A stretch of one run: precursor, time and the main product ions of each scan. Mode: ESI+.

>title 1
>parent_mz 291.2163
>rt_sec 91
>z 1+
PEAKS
* 58.946 / 0.15
* 95.032 / 0.05
* 101.064 / 1.00
* 123.067 / 0.13
* 136.935 / 0.06
* 149.051 / 0.10
* 225.095 / 0.05
* 229.067 / 0.05
* 247.115 / 0.05
* 275.154 / 0.09
$$$$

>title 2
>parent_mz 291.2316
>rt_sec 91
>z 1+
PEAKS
* 56.970 / 0.97
* 71.005 / 0.19
* 101.050 / 0.20
* 105.004 / 0.22
* 121.056 / 1.00
* 123.027 / 0.37
* 135.094 / 0.20
* 177.122 / 0.33
* 196.933 / 0.37
* 273.268 / 0.20
$$$$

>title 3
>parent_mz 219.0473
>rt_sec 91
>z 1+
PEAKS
* 57.002 / 0.03
* 73.020 / 0.97
* 74.987 / 0.04
* 91.040 / 1.00
* 95.074 / 0.13
* 105.031 / 0.05
* 137.050 / 0.02
* 143.023 / 0.03
* 161.033 / 0.04
* 207.154 / 0.03
$$$$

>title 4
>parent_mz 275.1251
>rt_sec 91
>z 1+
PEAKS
* 56.992 / 0.88
* 81.041 / 0.91
* 83.014 / 0.95
* 95.092 / 0.96
* 121.038 / 0.84
* 123.094 / 0.83
* 147.060 / 0.92
* 160.903 / 1.00
* 201.043 / 0.78
* 228.843 / 0.78
$$$$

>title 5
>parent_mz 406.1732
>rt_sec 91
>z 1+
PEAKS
* 71.016 / 0.37
* 122.140 / 0.32
* 206.960 / 0.24
* 223.147 / 0.50
* 225.209 / 0.31
* 227.110 / 0.49
* 227.943 / 0.50
* 228.955 / 0.26
* 297.087 / 0.54
* 299.021 / 1.00
$$$$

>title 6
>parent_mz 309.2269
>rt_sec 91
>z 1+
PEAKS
* 73.045 / 0.19
* 83.082 / 0.03
* 85.021 / 0.03
* 90.971 / 0.18
* 111.084 / 0.03
* 221.110 / 0.81
* 225.103 / 0.35
* 226.909 / 0.06
* 238.987 / 1.00
* 293.182 / 0.04
$$$$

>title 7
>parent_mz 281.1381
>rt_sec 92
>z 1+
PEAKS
* 57.080 / 0.38
* 69.049 / 0.20
* 73.009 / 0.76
* 91.044 / 0.51
* 94.964 / 0.23
* 109.027 / 0.34
* 123.166 / 0.17
* 150.983 / 0.29
* 264.999 / 0.79
* 267.042 / 1.00
$$$$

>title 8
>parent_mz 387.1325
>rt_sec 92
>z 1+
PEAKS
* 73.036 / 0.20
* 149.024 / 0.27
* 166.940 / 0.33
* 223.116 / 0.39
* 225.004 / 0.52
* 226.076 / 0.33
* 227.038 / 1.00
* 241.002 / 0.43
* 299.009 / 0.20
* 301.088 / 0.28
$$$$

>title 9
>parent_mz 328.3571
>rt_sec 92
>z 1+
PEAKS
* 71.058 / 0.09
* 72.998 / 0.08
* 85.015 / 0.06
* 91.041 / 0.08
* 98.982 / 0.07
* 111.057 / 0.06
* 221.037 / 0.59
* 223.037 / 0.07
* 225.041 / 0.28
* 239.060 / 1.00
$$$$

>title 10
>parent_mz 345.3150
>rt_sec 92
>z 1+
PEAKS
* 90.972 / 0.07
* 100.104 / 0.10
* 123.027 / 0.16
* 138.995 / 0.15
* 151.073 / 0.08
* 162.982 / 0.07
* 203.888 / 0.29
* 207.138 / 0.11
* 222.012 / 1.00
* 327.241 / 0.20
$$$$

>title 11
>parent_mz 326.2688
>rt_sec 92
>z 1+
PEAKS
* 56.898 / 0.08
* 66.978 / 0.06
* 98.974 / 1.00
* 137.054 / 0.06
* 153.013 / 0.15
* 174.970 / 0.12
* 229.064 / 0.06
* 232.947 / 0.24
* 250.824 / 0.07
* 251.181 / 0.07
$$$$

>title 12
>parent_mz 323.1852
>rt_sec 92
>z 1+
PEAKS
* 56.956 / 0.16
* 99.012 / 1.00
* 124.958 / 0.18
* 126.949 / 0.18
* 163.016 / 0.18
* 249.020 / 0.16
* 250.752 / 0.19
* 287.044 / 0.23
* 294.928 / 0.27
* 305.217 / 0.31
$$$$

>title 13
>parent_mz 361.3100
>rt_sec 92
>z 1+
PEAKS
* 56.938 / 0.27
* 85.013 / 0.26
* 95.048 / 0.41
* 123.017 / 0.53
* 128.931 / 1.00
* 148.930 / 0.25
* 184.914 / 0.50
* 244.969 / 0.36
* 333.000 / 0.42
* 343.119 / 0.56
$$$$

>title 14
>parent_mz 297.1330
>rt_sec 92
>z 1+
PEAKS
* 54.923 / 0.20
* 57.006 / 0.15
* 73.051 / 0.20
* 81.049 / 0.13
* 91.072 / 0.31
* 93.046 / 0.13
* 225.015 / 0.42
* 226.024 / 0.19
* 227.063 / 1.00
* 228.810 / 0.11
$$$$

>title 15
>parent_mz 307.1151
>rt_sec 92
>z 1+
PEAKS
* 56.992 / 0.07
* 58.892 / 0.11
* 99.048 / 0.14
* 100.082 / 0.08
* 109.029 / 0.15
* 121.052 / 1.00
* 149.092 / 0.11
* 205.044 / 0.11
* 213.096 / 0.31
* 261.093 / 0.08
$$$$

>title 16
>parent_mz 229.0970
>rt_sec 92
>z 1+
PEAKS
* 54.936 / 0.19
* 69.028 / 0.41
* 83.025 / 0.14
* 88.081 / 0.13
* 95.032 / 0.10
* 100.129 / 1.00
* 108.078 / 0.49
* 114.047 / 0.22
* 115.098 / 0.19
* 151.056 / 0.07
$$$$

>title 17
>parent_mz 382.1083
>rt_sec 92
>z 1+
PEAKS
* 56.982 / 0.34
* 124.904 / 0.22
* 159.076 / 0.21
* 164.026 / 0.29
* 182.173 / 0.30
* 196.893 / 0.29
* 210.017 / 0.29
* 240.968 / 1.00
* 258.854 / 0.43
* 365.270 / 0.31
$$$$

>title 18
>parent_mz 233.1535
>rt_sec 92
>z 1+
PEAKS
* 56.943 / 1.00
* 59.014 / 0.41
* 111.125 / 0.66
* 131.026 / 0.43
* 148.967 / 0.59
* 162.946 / 0.44
* 173.045 / 0.93
* 175.132 / 0.53
* 191.074 / 0.48
* 215.257 / 0.79
$$$$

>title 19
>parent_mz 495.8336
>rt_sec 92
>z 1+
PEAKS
* 211.001 / 0.33
* 301.203 / 0.41
* 361.092 / 0.41
* 396.300 / 0.26
* 422.834 / 0.28
* 433.287 / 0.26
* 460.705 / 0.41
* 478.375 / 0.46
* 478.795 / 1.00
* 479.388 / 0.31
$$$$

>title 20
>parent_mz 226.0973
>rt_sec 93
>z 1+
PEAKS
* 54.957 / 1.00
* 56.959 / 0.05
* 69.019 / 0.04
* 72.958 / 0.21
* 83.072 / 0.52
* 84.953 / 0.03
* 109.029 / 0.04
* 121.105 / 0.05
* 122.992 / 0.04
* 209.130 / 0.10
$$$$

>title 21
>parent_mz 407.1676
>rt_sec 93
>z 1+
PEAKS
* 135.092 / 0.83
* 165.185 / 0.52
* 216.107 / 0.62
* 223.208 / 0.84
* 227.098 / 0.69
* 233.229 / 0.72
* 241.139 / 0.55
* 287.116 / 1.00
* 300.277 / 0.74
* 348.088 / 0.57
$$$$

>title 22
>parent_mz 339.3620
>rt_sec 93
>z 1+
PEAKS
* 56.971 / 1.00
* 69.001 / 0.45
* 70.979 / 0.62
* 83.105 / 0.59
* 97.111 / 0.61
* 109.116 / 0.40
* 110.924 / 0.32
* 187.073 / 0.35
* 275.194 / 0.30
* 321.237 / 0.37
$$$$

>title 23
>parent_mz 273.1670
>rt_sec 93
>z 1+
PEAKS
* 56.917 / 0.91
* 71.017 / 0.62
* 94.985 / 0.51
* 107.138 / 1.00
* 121.004 / 0.93
* 135.137 / 0.70
* 149.088 / 0.61
* 199.090 / 0.66
* 217.075 / 0.56
* 257.014 / 0.59
$$$$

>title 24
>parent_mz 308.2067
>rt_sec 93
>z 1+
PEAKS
* 56.971 / 0.15
* 59.005 / 0.53
* 59.995 / 0.12
* 68.938 / 0.06
* 86.976 / 0.05
* 101.087 / 1.00
* 107.006 / 0.05
* 123.116 / 0.05
* 208.171 / 0.05
* 265.114 / 0.18
$$$$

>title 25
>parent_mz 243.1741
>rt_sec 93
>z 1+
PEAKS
* 54.942 / 1.00
* 95.116 / 0.45
* 99.026 / 0.26
* 109.139 / 0.22
* 113.089 / 0.48
* 146.922 / 0.26
* 158.986 / 0.47
* 187.183 / 0.25
* 201.194 / 0.28
* 225.010 / 0.31
$$$$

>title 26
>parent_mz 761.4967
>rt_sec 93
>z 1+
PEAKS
* 73.055 / 0.38
* 226.056 / 0.28
* 300.226 / 0.78
* 300.992 / 0.25
* 302.040 / 0.44
* 430.211 / 0.51
* 449.275 / 1.00
* 614.341 / 0.33
* 629.425 / 0.25
* 639.146 / 0.26
$$$$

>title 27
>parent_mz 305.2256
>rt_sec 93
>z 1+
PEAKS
* 56.943 / 0.11
* 69.009 / 0.21
* 70.994 / 0.11
* 107.007 / 0.10
* 109.058 / 0.16
* 111.104 / 0.18
* 123.064 / 0.13
* 161.001 / 0.16
* 163.998 / 1.00
* 189.118 / 0.10
$$$$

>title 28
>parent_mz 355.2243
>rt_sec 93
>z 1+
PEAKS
* 56.951 / 0.03
* 67.049 / 0.02
* 70.908 / 0.03
* 72.955 / 0.62
* 74.926 / 0.02
* 90.996 / 0.59
* 107.045 / 0.02
* 268.885 / 0.17
* 284.944 / 1.00
* 303.232 / 0.02
$$$$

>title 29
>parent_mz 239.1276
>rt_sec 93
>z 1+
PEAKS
* 57.040 / 0.13
* 72.993 / 0.36
* 89.085 / 0.22
* 90.992 / 0.48
* 95.099 / 0.13
* 105.042 / 0.29
* 123.113 / 0.24
* 149.130 / 0.10
* 163.005 / 0.11
* 221.041 / 1.00
$$$$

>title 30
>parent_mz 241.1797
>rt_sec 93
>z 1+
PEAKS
* 54.955 / 0.33
* 56.937 / 0.57
* 69.054 / 0.34
* 71.009 / 0.32
* 83.038 / 0.28
* 85.021 / 0.27
* 156.929 / 0.36
* 197.016 / 1.00
* 222.877 / 0.35
* 223.219 / 0.42
$$$$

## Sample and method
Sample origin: Homo sapiens
Mass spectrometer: Orbitrap Eclipse
Method: MS/MS in quadrupole linear ion trap
Material: plasma (NIST SRM 1950 reference material)
Title: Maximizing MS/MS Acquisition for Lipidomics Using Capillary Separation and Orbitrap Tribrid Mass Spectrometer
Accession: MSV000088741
